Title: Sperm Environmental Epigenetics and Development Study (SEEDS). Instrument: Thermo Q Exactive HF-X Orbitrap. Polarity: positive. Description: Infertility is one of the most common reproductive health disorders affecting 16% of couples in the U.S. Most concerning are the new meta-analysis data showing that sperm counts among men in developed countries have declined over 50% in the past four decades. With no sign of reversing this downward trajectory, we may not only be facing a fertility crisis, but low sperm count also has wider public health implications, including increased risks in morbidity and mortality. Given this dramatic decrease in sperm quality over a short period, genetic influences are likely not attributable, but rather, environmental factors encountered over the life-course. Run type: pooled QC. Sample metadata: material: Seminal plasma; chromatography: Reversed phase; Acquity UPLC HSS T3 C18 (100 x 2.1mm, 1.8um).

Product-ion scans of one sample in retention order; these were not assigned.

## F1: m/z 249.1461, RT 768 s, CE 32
>33%: 202.8953; 184.8854; 170.9574; 202.9836; 220.9059; 156.8911; 188.9684
8-33%: 174.8984; 152.9476; 90.9859; 58.9605; 184.9700; 84.9596; 242.0309

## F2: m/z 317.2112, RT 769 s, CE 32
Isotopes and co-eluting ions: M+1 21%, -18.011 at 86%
>33%: 299.2012; 215.1440; 281.1900
8-33%: 159.0813; 133.0651; 185.0970; 255.1736; 169.1008; 271.2065; 183.1178; 257.1918; 145.0646; 155.0854; 173.0971

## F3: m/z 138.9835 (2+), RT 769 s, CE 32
>33%: 76.6842; 51.8335; 80.8133; 114.8513; 51.5952; 50.8627

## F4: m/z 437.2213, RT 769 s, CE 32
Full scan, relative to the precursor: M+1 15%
>33%: 405.1951
8-33%: 423.2054; 387.1837; 373.1691; 355.1589
<8%: 303.1635; 321.1706; 391.1791; 419.2090; 183.0328; 301.1472; 165.0226; 185.0492

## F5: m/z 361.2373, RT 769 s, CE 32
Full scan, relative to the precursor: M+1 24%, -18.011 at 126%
>33%: 343.2249; 325.2143; 361.2321
8-33%: 185.0949; 105.0694; 81.0696; 131.0853

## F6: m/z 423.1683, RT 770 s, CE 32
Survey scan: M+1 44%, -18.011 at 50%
>33%: 405.1874; 391.1372; 185.0112; 291.0518
8-33%: 203.0213; 387.1868; 319.1216; 409.1561; 373.1458; 131.0004; 337.1326; 80.9475; 184.0012; 209.0116

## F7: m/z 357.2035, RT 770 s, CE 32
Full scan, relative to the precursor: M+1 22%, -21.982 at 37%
>33%: 357.2037

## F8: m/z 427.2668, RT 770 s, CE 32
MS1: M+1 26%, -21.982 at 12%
>33%: 427.2672
<8%: 324.2014; 389.1357; 118.8829

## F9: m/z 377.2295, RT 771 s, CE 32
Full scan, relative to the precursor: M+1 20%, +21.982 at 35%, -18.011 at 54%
>33%: 359.2180; 349.4084; 80.9477

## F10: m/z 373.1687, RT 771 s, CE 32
>33%: 355.1574; 291.0888; 273.0771; 183.0323
8-33%: 265.0714; 203.0576; 165.0223; 56.9647; 197.0482; 195.0330; 175.0650; 247.0587; 177.0228; 157.0534

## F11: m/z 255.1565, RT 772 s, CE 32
>33%: 84.9597; 222.9937; 213.0102; 208.9788; 241.0052
8-33%: 194.9993; 139.0734; 226.9802; 240.9374; 164.9906; 196.9568; 196.9200; 227.0272; 80.9482

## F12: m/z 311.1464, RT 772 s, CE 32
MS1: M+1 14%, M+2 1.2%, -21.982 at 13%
>33%: 311.1463
<8%: 267.1565

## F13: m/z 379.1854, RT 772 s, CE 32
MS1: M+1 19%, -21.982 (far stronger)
>33%: 379.1825
<8%: 361.1738; 279.0928; 77.9689; 218.8652; 184.0664; 67.0448

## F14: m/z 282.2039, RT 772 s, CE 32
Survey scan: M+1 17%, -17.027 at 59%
>33%: 250.1777
8-33%: 212.1151
<8%: 84.9594; 264.1793; 215.7846; 197.0957; 250.2250

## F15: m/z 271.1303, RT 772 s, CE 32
>33%: 271.1289; 224.9583
8-33%: 84.9604; 201.1288; 257.0357; 253.1957; 145.1023; 218.8906; 81.0701; 131.0856; 224.8949; 242.9608; 80.9488; 211.9369

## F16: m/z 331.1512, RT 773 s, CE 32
>33%: 98.9840; 313.1806
8-33%: 275.0898; 299.2032; 176.9897; 295.1693; 317.1102; 229.0805; 159.0808
<8%: 147.0806; 169.1037

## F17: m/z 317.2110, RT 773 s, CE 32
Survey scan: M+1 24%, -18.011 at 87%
>33%: 299.2009; 215.1438; 281.1895; 159.0807
8-33%: 133.0649; 169.1015; 145.0645; 203.1434; 183.1170; 217.1203; 185.0983; 199.1118; 201.1289; 155.0853

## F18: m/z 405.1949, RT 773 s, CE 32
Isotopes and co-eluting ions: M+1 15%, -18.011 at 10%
>33%: 373.1693; 391.1790
8-33%: 355.1577; 265.0706; 291.0902; 247.0587; 273.0796
<8%: 183.0324; 165.0231; 277.2152; 387.1776; 56.9648; 185.0486; 245.0489

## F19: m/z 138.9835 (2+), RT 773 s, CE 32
>33%: 171.5860; 96.1211; 133.9081; 172.1540; 170.0338; 65.8918; 186.0006; 90.0548; 94.6385; 118.3824; 118.8265; 110.1280; 142.4568; 71.7840

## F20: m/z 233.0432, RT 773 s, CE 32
>33%: 201.0452; 173.0486
8-33%: 155.0380; 219.0288; 84.9598; 191.0594; 205.0107; 189.0163; 99.0805; 100.9910
<8%: 183.0331; 219.0616; 186.9998; 56.9655

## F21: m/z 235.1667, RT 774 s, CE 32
>33%: 189.0441; 84.9596; 207.0521; 206.9262; 188.9685; 179.1058; 57.0698; 140.8952; 203.0562; 163.0277; 188.9160; 202.9829; 202.8963; 145.0188

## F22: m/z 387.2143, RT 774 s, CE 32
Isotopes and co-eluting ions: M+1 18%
>33%: 373.1682; 355.1657; 387.2089
<8%: 285.1473; 183.0335; 247.0993; 197.0478; 56.9652; 373.2770; 277.2155; 259.1591; 246.0517

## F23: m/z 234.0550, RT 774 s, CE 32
>33%: 145.0501; 202.0486; 174.0515
8-33%: 84.9595; 220.0279; 72.9370; 102.9474; 55.9349; 173.0497; 90.9483; 142.9800; 132.9590; 116.9633; 71.9293

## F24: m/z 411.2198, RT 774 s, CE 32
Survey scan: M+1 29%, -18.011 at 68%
>33%: 301.2170; 397.1508; 379.1922; 271.0929; 303.0733; 379.1098; 307.1030
8-33%: 283.2064; 221.9123; 109.1036; 97.9572

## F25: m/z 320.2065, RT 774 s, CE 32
>33%: 302.2166; 264.0935; 219.8692; 221.8834; 203.8723
8-33%: 305.9435; 284.2114; 220.8788; 218.8680; 274.2225; 84.9599; 206.8906

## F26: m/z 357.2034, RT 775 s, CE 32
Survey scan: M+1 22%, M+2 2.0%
>33%: 357.2035
<8%: 339.1921

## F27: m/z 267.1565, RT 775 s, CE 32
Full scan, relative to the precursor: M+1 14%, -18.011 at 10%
>33%: 267.1542
8-33%: 235.1701; 106.9635
<8%: 104.9490; 84.9597

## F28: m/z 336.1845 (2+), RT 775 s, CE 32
>33%: 373.1686; 355.1584
8-33%: 299.2014; 336.1892; 109.1013; 215.1438; 374.1716; 281.1909; 356.1626; 67.0543; 300.2028
<8%: 387.1823; 318.2148; 159.0810

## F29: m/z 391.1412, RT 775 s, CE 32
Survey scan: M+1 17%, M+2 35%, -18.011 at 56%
>33%: 373.1667; 319.1202
8-33%: 185.0115; 149.0236; 355.1590; 203.0217; 247.0626; 265.0792; 359.1913; 301.1107; 140.9841; 131.0005; 193.0158; 165.0219

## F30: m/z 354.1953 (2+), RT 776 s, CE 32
>33%: 373.1676
8-33%: 317.2124; 299.2018; 336.1869; 374.1735; 391.1830; 265.0750; 109.1020; 215.1446
<8%: 336.6862; 247.0653; 387.1813; 281.1920; 145.0670

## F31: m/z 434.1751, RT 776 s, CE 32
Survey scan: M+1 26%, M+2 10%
>33%: 370.1239; 402.1461; 316.1123
8-33%: 55.9346; 314.1019; 374.1723; 313.0527; 327.0684; 141.1269; 71.0489; 204.9956; 416.1565; 72.9372; 165.9717

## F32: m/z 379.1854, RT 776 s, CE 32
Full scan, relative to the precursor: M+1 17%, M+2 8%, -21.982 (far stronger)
>33%: 379.1850
8-33%: 361.1751
<8%: 339.1921; 172.0473; 116.9924; 279.1003; 77.9689; 271.0909

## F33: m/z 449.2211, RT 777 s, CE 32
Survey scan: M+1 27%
>33%: 417.1949; 399.1847
8-33%: 435.2044; 329.1792; 209.0485; 291.0888
<8%: 381.1735; 347.1891; 237.0419; 191.0379; 248.0716; 373.1911; 219.0309; 247.0549

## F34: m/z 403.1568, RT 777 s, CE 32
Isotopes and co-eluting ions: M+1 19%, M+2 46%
>33%: 371.1305; 389.1410
8-33%: 213.0366; 243.0495; 72.9378
<8%: 385.2285; 299.1147; 357.1946; 179.0172; 178.9817; 166.9797; 189.0356; 319.0992; 55.9351

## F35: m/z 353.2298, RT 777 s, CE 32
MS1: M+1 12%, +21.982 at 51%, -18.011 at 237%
>33%: 274.9796; 283.1315; 321.1308; 266.9809; 219.8684

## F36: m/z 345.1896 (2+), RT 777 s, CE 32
>33%: 296.9525; 327.2242; 278.9409
8-33%: 314.9641; 316.9568; 202.8755; 309.2134; 218.8694; 308.9771; 302.7905; 373.1761; 285.2114; 576.9936; 90.0401

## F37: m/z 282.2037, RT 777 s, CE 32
>33%: 282.1998; 250.1775
<8%: 212.1134; 264.1821; 211.1098; 198.0963; 253.8838; 225.1279; 250.2382; 208.1236; 84.9588; 184.1205; 226.1241; 200.2050

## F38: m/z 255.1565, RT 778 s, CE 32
>33%: 84.9597; 255.1600; 222.9945; 208.9785; 213.0092; 241.0041
8-33%: 194.9995; 226.9832; 164.9893; 139.0728; 196.9187; 240.9373; 190.9681; 181.1220

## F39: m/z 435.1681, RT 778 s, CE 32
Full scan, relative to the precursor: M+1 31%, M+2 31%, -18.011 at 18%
>33%: 189.0058; 211.0294; 417.1689; 265.0764; 321.1223; 435.1733; 170.9957; 137.1405; 140.9566
8-33%: 244.7559

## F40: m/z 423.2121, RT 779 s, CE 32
>33%: 391.1394; 423.2175; 405.2001; 337.1305
8-33%: 319.1227; 373.1517; 80.9488; 409.1650; 361.2079; 221.1898

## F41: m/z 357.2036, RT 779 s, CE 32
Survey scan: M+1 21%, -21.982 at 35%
>33%: 357.2036
<8%: 339.1906

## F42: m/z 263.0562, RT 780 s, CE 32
>33%: 193.1014; 207.1185; 84.9598; 174.8999; 248.8999
8-33%: 208.8846; 179.0845; 192.9113; 190.8740; 220.9066; 216.9222; 121.1004; 192.0951; 72.9373

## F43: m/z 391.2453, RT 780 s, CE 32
>33%: 391.2492
8-33%: 337.1312; 319.1202; 373.1607
<8%: 149.0234; 377.2005; 301.1073; 225.0432; 223.0282; 221.0509; 237.0440; 355.1599; 277.0797; 295.0881

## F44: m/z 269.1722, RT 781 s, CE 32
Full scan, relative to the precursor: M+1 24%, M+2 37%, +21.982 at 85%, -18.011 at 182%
>33%: 237.1445; 210.9368; 173.0491; 228.9507; 222.9008; 84.9600
8-33%: 255.9687; 175.0447; 237.0925; 135.1162; 240.9104; 57.0705; 193.0559; 183.9113

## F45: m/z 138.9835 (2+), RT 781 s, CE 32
>33%: 93.6805; 51.2102; 65.1763; 72.4600

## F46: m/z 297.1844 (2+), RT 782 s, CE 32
>33%: 299.0616
8-33%: 283.0296; 281.0495; 253.8654; 300.0616; 85.0282
<8%: 265.0209; 268.8221; 283.9142; 285.0474; 107.0855; 266.9986; 203.8669; 73.0467

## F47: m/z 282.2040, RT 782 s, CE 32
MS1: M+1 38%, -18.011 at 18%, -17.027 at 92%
>33%: 250.1779; 282.2063
8-33%: 84.9599
<8%: 264.1851; 253.8834; 250.2377

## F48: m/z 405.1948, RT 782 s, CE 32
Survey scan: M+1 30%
>33%: 373.1682; 391.1781
8-33%: 355.1563
<8%: 265.1136; 387.1841; 195.0338; 247.1027; 177.0207; 391.2962; 56.9653; 277.0715; 259.0647; 183.0326; 211.0808

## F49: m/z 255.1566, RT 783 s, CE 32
>33%: 84.9598; 255.1600; 222.9934; 213.0099; 241.0056; 208.9788
8-33%: 194.9999; 226.9809; 164.9904; 139.0733; 196.9195; 196.9583; 80.9480; 146.9790

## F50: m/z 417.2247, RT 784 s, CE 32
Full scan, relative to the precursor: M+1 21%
>33%: 417.2309; 355.2253
8-33%: 381.2019
<8%: 357.2036

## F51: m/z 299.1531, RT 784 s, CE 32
>33%: 285.1373
8-33%: 267.1266; 281.1916; 215.1440
<8%: 255.1254; 169.1016; 159.0813; 237.1169; 211.1087; 253.1938; 203.1429; 143.0861; 239.1342; 183.1169

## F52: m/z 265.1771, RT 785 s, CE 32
>33%: 220.9940; 84.9597; 202.9852; 227.9526; 251.0052; 232.9963; 236.9568; 237.9083; 96.9386; 146.9740; 190.9872
8-33%: 57.0700; 72.9370; 209.1242

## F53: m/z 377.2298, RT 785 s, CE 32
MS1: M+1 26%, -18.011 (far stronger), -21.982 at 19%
>33%: 377.2345
<8%: 349.4074; 80.9484; 55.9409

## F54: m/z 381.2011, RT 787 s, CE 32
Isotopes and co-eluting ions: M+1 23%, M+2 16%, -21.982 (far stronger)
>33%: 381.2018
<8%: 363.1912; 341.2093

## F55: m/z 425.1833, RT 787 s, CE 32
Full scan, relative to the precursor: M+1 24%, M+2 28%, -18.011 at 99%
>33%: 375.1433; 393.1552; 411.1666
8-33%: 185.0120; 347.1513; 189.0073; 203.0235; 174.9900; 170.9958; 131.0005; 239.0613; 197.0099; 267.0530; 211.0259

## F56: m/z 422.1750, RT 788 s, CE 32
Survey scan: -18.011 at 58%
>33%: 390.1580; 422.1718; 408.1658
8-33%: 376.1885; 372.1483; 404.1663; 282.0595; 337.0742; 55.9348; 264.0472; 222.0338; 319.0601; 220.9903; 72.9376

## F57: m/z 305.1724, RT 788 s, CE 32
>33%: 305.1685
8-33%: 220.8846; 218.8690; 202.8734
<8%: 219.8757; 201.8658; 290.9639; 273.1113; 67.9349; 234.8995; 203.8794; 242.9046; 216.8871; 51.9401

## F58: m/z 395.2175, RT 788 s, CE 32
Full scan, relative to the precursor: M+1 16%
>33%: 381.2012
8-33%: 363.1899; 55.0546
<8%: 286.1656; 302.7748; 67.9711; 70.0351; 65.8868

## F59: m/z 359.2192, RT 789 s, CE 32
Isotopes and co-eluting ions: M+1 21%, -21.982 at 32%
>33%: 359.2192
<8%: 341.2078

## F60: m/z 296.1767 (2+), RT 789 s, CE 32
>33%: 85.0286
8-33%: 299.0609; 235.6667; 281.9167; 144.1036; 119.0867; 81.0706; 60.0815; 256.1565; 131.0875; 162.1137; 133.1021; 95.0861; 195.8775
